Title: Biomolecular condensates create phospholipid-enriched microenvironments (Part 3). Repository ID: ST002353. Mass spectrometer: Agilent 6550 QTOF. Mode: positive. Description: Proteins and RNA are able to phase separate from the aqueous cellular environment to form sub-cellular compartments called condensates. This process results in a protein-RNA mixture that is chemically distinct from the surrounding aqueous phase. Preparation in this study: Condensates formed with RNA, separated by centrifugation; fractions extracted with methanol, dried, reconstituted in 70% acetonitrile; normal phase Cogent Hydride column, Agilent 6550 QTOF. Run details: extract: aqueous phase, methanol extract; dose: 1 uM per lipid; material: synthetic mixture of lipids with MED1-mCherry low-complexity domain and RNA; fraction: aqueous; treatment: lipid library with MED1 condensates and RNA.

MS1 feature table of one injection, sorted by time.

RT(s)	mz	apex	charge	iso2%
1085	403.008	2.0e4	-	-
1085	284.993	1.3e4	-	-
1085	739.062	1.1e4	-	-
1085	313.064	5.9e3	-	-
1085	356.153	4.4e3	-	-
1085	189.000	3.8e3	-	-
1085	373.267	2.5e3	-	-
1086	395.042	1.6e4	-	-
1086	332.185	1.2e4	-	-
1086	477.045	7.7e3	-	-
1086	559.048	3.2e3	-	-
1086	162.941	3.1e3	-	-
1086	469.078	2.8e3	-	-
1086	266.180	2.1e3	-	-
1086	331.026	2.0e3	-	-
1086	435.033	2.0e3	-	-
1086	286.239	1.9e3	-	-
1086	658.963	1.9e3	-	-
1087	88.978	5.6e3	-	-
1087	341.020	3.4e3	-	-
1087	398.164	2.9e3	-	-
1087	636.941	2.4e3	-	-
1088	177.014	2.4e4	-	-
1088	226.988	2.0e4	-	-
1088	187.999	1.6e4	-	-
1088	81.031	1.2e4	-	-
1088	437.153	6.2e3	-	-
1088	365.135	4.7e3	-	-
1088	360.324	1.9e3	-	-
1089	316.161	2.0e4	-	-
1089	261.145	4.0e3	-	-
1089	314.239	3.5e3	-	-
1089	285.108	3.3e3	-	-
1089	259.166	2.9e3	-	-
1089	257.076	2.3e3	-	-
1090	493.040	3.6e3	-	-
1090	264.244	2.6e3	-	-
1090	287.125	2.2e3	-	-
1091	140.959	1.4e4	-	-
1091	303.156	4.6e3	-	-
1091	326.939	2.5e3	-	-
1091	162.099	2.5e3	-	-
1091	321.276	2.1e3	-	-
1092	218.937	2.2e4	-	-
1092	300.166	1.9e4	-	-
1092	365.094	1.4e4	1	-
1092	387.075	6.9e3	-	-
1092	308.153	6.9e3	-	-
1092	184.968	6.7e3	-	-
1092	374.063	5.7e3	-	-
1092	251.162	5.2e3	-	-
1092	217.105	4.4e3	-	-
1092	65.018	3.8e3	-	-
1092	289.247	3.6e3	-	-
1092	271.199	3.3e3	-	-
1092	257.115	3.0e3	-	-
1092	382.887	2.8e3	-	-
1092	343.295	2.5e3	-	-
1092	182.079	2.1e3	-	-
1092	111.091	2.0e3	-	-
1093	355.150	2.1e4	-	-
1093	233.079	8.2e3	-	-
1093	62.981	7.7e3	-	-
1093	336.078	3.1e3	-	-
1093	232.155	3.1e3	-	-
1093	341.241	3.0e3	-	-
1093	361.197	2.6e3	-	-
1093	421.334	2.4e3	-	-
1093	228.985	2.3e3	-	-
1093	451.231	2.2e3	-	-
1093	987.189	1.8e3	-	-
1093	395.253	1.8e3	-	-
1094	313.237	1.4e4	-	-
1094	105.996	1.1e4	-	-
1094	300.885	5.9e3	-	-
1094	393.297	4.5e3	-	-
1094	197.080	3.2e3	-	-
1094	205.046	2.8e3	-	-
1094	328.256	2.5e3	-	-
1094	137.096	2.5e3	-	-
1094	373.269	2.4e3	-	-
1094	197.117	2.3e3	-	-
1095	381.165	1.8e4	-	-
1095	463.168	3.7e3	-	-
1095	449.338	3.0e3	-	-
1095	361.022	2.8e3	-	-
1095	479.163	2.8e3	-	-
1095	243.937	2.7e3	-	-
1096	302.147	7.4e3	-	-
1096	731.096	4.0e3	-	-
1096	273.109	2.8e3	-	-
1096	360.907	2.1e3	-	-
1097	709.114	5.3e3	-	-
1097	711.408	3.8e3	1	-
1097	141.065	3.0e3	-	-
1097	298.243	2.9e3	-	-
1097	278.264	2.6e3	-	-
1098	343.257	4.1e3	-	-
1098	318.915	3.8e3	-	-
1098	396.045	2.7e3	-	-
1098	399.315	2.5e3	-	-
1098	314.271	2.1e3	-	-
1098	257.075	1.8e3	-	-
1099	397.160	1.0e4	-	-
1099	299.224	8.6e3	-	-
1099	291.230	6.3e3	-	-
1099	382.169	4.3e3	-	-
1099	263.163	4.2e3	-	-
1099	313.273	4.1e3	-	-
1099	345.201	3.0e3	-	-
1099	106.996	3.0e3	-	-
1099	275.198	2.2e3	-	-
1099	340.081	2.1e3	-	-
1099	183.138	2.1e3	-	-
1100	309.170	5.6e3	-	-
1100	229.143	3.8e3	-	-
1100	299.256	3.6e3	-	-
1100	245.187	3.1e3	-	-
1100	198.985	3.0e3	-	-
1100	199.096	2.6e3	-	-
1100	256.999	2.4e3	-	-
1100	370.170	1.9e3	-	-
1100	411.359	1.9e3	-	-
1101	319.152	2.3e3	-	-
1101	377.212	2.1e3	-	-
1101	270.142	2.0e3	-	-
1101	379.174	1.9e3	-	-
1102	331.188	1.4e4	-	-
1102	363.178	1.3e4	-	-
1102	278.903	8.7e3	-	-
1102	154.975	7.0e3	-	-
1102	426.292	4.7e3	-	-
1102	375.215	4.2e3	-	-
1102	413.191	3.9e3	-	-
1102	259.165	3.2e3	-	-
1102	323.154	3.0e3	-	-
1102	148.998	3.0e3	-	-
1102	344.225	2.7e3	-	-
1102	264.245	2.7e3	-	-
1102	193.084	2.6e3	-	-
1102	331.026	2.2e3	-	-
1103	248.134	2.0e4	-	-
1103	255.157	6.0e3	-	-
1103	296.207	4.5e3	-	-
1103	321.165	3.8e3	-	-
1103	391.210	3.8e3	-	-
1103	775.060	2.6e3	-	-
1104	232.952	6.6e3	-	-
1104	263.199	5.1e3	-	-
1104	207.100	3.0e3	-	-
1105	305.172	8.2e3	-	-
1105	264.196	4.3e3	-	-
1105	288.158	4.0e3	-	-
1105	213.112	3.7e3	-	-
1105	305.208	3.4e3	-	-
1105	346.172	3.2e3	-	-
1105	295.262	2.7e3	-	-
1105	179.143	2.6e3	-	-
1105	182.080	2.3e3	-	-
1106	285.206	1.2e4	1	-
1106	263.126	3.6e3	-	-
1106	289.175	3.5e3	-	-
1106	241.106	1.8e3	-	-
1107	261.111	9.6e3	-	-
1107	122.096	7.3e3	-	-
1107	204.120	2.9e3	-	-
1107	230.176	2.4e3	-	-
1108	679.418	1.2e4	-	-
1108	345.167	1.0e4	-	-
1108	235.132	7.4e3	-	-
1108	153.091	3.5e3	-	-
1108	487.302	2.9e3	-	-
1108	322.295	2.8e3	-	-
1108	278.260	2.2e3	-	-
1108	420.244	2.1e3	-	-
1108	397.340	2.1e3	-	-
1108	537.024	1.9e3	-	-
1109	327.254	9.7e3	-	-
1109	281.173	7.6e3	1	-
1109	687.132	6.7e3	-	-
1109	365.256	2.7e3	-	-
1109	287.124	2.2e3	-	-
1109	157.086	1.9e3	-	-
1110	291.157	2.2e4	-	-
1110	244.934	9.8e3	-	-
1110	359.184	5.1e3	-	-
1110	341.274	4.7e3	-	-
1110	270.212	3.0e3	-	-
1110	286.209	3.0e3	-	-
1110	250.186	2.8e3	-	-
1110	233.190	2.6e3	-	-
1110	308.190	2.0e3	-	-
1110	370.175	2.0e3	-	-
1111	352.081	1.0e4	-	-
1111	121.051	9.3e3	-	-
1111	680.422	5.5e3	-	-
1111	179.070	2.3e3	-	-
1111	341.309	2.2e3	-	-
1111	205.046	1.8e3	-	-
1112	277.143	1.9e4	-	-
